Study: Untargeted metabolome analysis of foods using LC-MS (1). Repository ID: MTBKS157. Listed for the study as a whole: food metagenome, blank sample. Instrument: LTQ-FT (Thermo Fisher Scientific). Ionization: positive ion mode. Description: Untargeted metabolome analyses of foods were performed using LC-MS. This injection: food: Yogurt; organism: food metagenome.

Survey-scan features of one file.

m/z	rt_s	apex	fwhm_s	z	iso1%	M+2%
1035.637	2580	6.6e4	9	1	57	-
962.161	2582	2.0e5	23	-	-	-
818.155	2582	1.8e5	12	-	-	-
1079.435	2582	1.0e5	24	-	-	-
847.679	2582	9.9e4	12	-	-	-
1084.281	2583	2.1e5	12	3	202	-
1027.383	2583	1.2e5	26	-	-	-
811.497	2583	1.1e5	14	1	37	-
613.805	2583	9.1e4	17	-	-	-
706.732	2583	6.8e4	13	-	-	-
1143.611	2585	1.1e5	17	-	-	-
847.880	2585	1.0e5	8	-	-	-
690.504	2585	9.3e4	12	-	-	-
613.783	2585	9.0e4	19	-	-	-
847.478	2585	8.2e4	13	-	-	-
962.828	2585	8.2e4	23	-	-	-
1079.293	2585	7.2e4	31	-	-	-
1029.829	2585	6.3e4	27	-	-	-
961.493	2586	1.3e5	23	3	196	-
817.153	2586	1.2e5	12	-	-	-
690.514	2586	1.1e5	16	-	-	-
943.425	2586	1.0e5	10	-	-	-
870.088	2586	9.8e4	10	-	-	-
614.738	2586	8.5e4	21	-	-	-
1078.402	2586	7.8e4	15	3	99	-
1430.024	2586	7.2e4	12	-	-	-
804.449	2588	1.7e5	10	2	52	-
962.495	2588	1.5e5	23	-	-	-
994.526	2588	1.2e5	14	-	-	-
799.313	2588	9.9e4	16	-	-	-
953.018	2588	7.0e4	21	-	-	-
715.508	2588	6.4e4	14	-	-	-
804.198	2590	1.4e5	8	2	104	-
898.724	2590	1.2e5	22	2	150	-
994.238	2590	1.2e5	23	-	-	-
870.211	2590	9.3e4	19	-	-	-
994.667	2590	9.0e4	14	-	-	-
994.097	2590	7.8e4	28	-	-	-
1078.570	2590	7.1e4	17	3	120	-
869.959	2590	6.6e4	17	2	97	-
607.289	2590	6.2e4	14	3	106	-
898.975	2591	2.9e5	13	-	-	-
898.849	2591	2.6e5	13	2	62	-
899.101	2591	2.2e5	20	-	-	-
870.337	2591	1.3e5	12	-	-	-
944.631	2591	6.7e4	30	-	-	-
1027.256	2593	1.9e5	20	-	-	-
1027.544	2593	1.8e5	21	-	-	-
994.384	2593	1.3e5	17	-	-	-
1027.684	2593	1.2e5	20	-	-	-
917.496	2593	1.1e5	13	3	226	-
1027.114	2595	2.4e5	18	-	-	-
917.661	2595	1.8e5	13	3	137	-
950.685	2595	1.7e5	11	-	-	-
1026.969	2595	1.5e5	18	1	43	-
1101.194	2595	9.2e4	15	-	-	-
899.477	2595	8.1e4	18	-	-	-
1100.994	2595	6.8e4	18	-	-	-
881.977	2595	6.7e4	39	-	-	-
1027.399	2597	1.8e5	23	-	-	-
799.201	2597	1.4e5	16	-	-	-
799.089	2597	1.2e5	22	3	94	-
898.600	2597	1.1e5	11	-	-	-
950.853	2597	1.0e5	13	-	-	-
838.230	2597	9.4e4	8	-	-	-
750.674	2597	8.8e4	9	2	69	-
1026.829	2597	7.7e4	20	1	102	-
786.997	2597	7.3e4	15	-	-	-
750.924	2597	7.0e4	11	-	-	-
1139.436	2597	6.8e4	16	-	-	-
786.711	2597	6.7e4	15	-	-	-
895.987	2597	6.4e4	13	-	-	-
798.978	2597	6.3e4	26	-	-	-
1024.827	2597	6.1e4	13	-	-	-
951.187	2597	6.0e4	19	-	-	-
1076.580	2597	6.0e4	16	-	-	-
1229.661	2599	3.0e5	15	-	-	-
878.759	2599	3.0e5	13	-	-	-
913.060	2599	2.9e5	15	-	-	-
912.773	2599	2.9e5	13	-	-	-
942.509	2599	2.8e5	20	2	62	-
1077.723	2599	2.4e5	16	-	-	-
1024.049	2599	2.2e5	17	-	-	-
942.384	2599	2.0e5	15	2	140	-
1228.860	2599	1.9e5	15	1	97	-
927.500	2599	1.6e5	13	3	210	-
943.137	2599	1.4e5	18	-	-	-
950.518	2599	1.3e5	17	2	61	-
913.348	2599	1.2e5	13	-	-	-
1256.346	2599	1.1e5	18	3	128	-
912.630	2599	1.1e5	13	-	-	-
1024.493	2599	8.6e4	11	-	-	-
1256.178	2599	7.9e4	13	3	148	-
1277.482	2599	7.5e4	11	-	-	-
1101.395	2599	7.3e4	17	-	-	-
877.901	2599	7.0e4	15	-	-	-
896.155	2599	6.7e4	18	2	83	-
1228.663	2599	6.7e4	9	-	-	-
1278.084	2599	6.1e4	9	-	-	-
838.565	2599	6.0e4	14	-	-	-
